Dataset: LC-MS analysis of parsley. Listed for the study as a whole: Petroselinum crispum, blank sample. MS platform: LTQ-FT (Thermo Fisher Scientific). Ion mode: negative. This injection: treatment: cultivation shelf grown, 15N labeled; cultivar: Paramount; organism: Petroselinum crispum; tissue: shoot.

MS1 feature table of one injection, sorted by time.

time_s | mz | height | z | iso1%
1998 | 877.2974 | 5.7e4 | 1 | 34
1998 | 863.3191 | 3.0e4 | 1 | 41
1998 | 557.1723 | 2.9e4 | 1 | 21
2000 | 639.1963 | 1.0e5 | 1 | 25
2000 | 769.2765 | 6.1e4 | 1 | 35
2000 | 513.2189 | 2.2e4 | 1 | 23
2002 | 881.3284 | 8.9e4 | 1 | 37
2005 | 515.2344 | 2.9e4 | - | -
2007 | 657.2066 | 3.7e4 | 1 | 32
2009 | 405.1765 | 5.7e4 | - | -
2009 | 383.1016 | 2.3e4 | - | -
2016 | 395.1921 | 3.4e4 | 1 | 18
2016 | 323.1346 | 2.6e4 | 1 | 13
2018 | 425.1663 | 8.5e4 | 1 | 16
2018 | 315.0720 | 3.5e4 | - | -
2018 | 829.3342 | 2.7e4 | 1 | 40
2018 | 765.2458 | 2.4e4 | 1 | 34
2018 | 379.1610 | 2.4e4 | - | -
2018 | 389.1088 | 2.1e4 | 1 | 25
2020 | 837.2671 | 3.7e4 | 1 | 38
2022 | 899.3401 | 9.2e4 | 1 | 35
2022 | 405.1766 | 7.9e4 | 1 | 17
2022 | 451.1821 | 5.6e4 | 1 | 22
2022 | 583.1880 | 3.2e4 | - | -
2022 | 869.3292 | 2.5e4 | 1 | 36
2024 | 931.4023 | 9.0e4 | 1 | 48
2024 | 481.2291 | 6.2e4 | 1 | 25
2024 | 615.2504 | 2.7e4 | 1 | 35
2024 | 689.2690 | 2.3e4 | 1 | 37
2026 | 1061.3374 | 5.0e4 | 1 | 54
2026 | 415.1012 | 4.8e4 | 1 | 20
2028 | 907.3093 | 2.5e4 | 1 | 44
2028 | 253.0929 | 2.2e4 | 1 | 16
2030 | 895.3085 | 9.8e4 | 1 | 40
2030 | 927.3710 | 8.8e4 | 1 | 37
2030 | 653.1754 | 4.7e4 | 1 | 27
2032 | 579.1568 | 5.2e4 | 1 | 26
2032 | 781.2775 | 5.0e4 | 1 | 39
2032 | 504.1443 | 4.8e4 | - | -
2032 | 591.1567 | 2.2e4 | 1 | 28
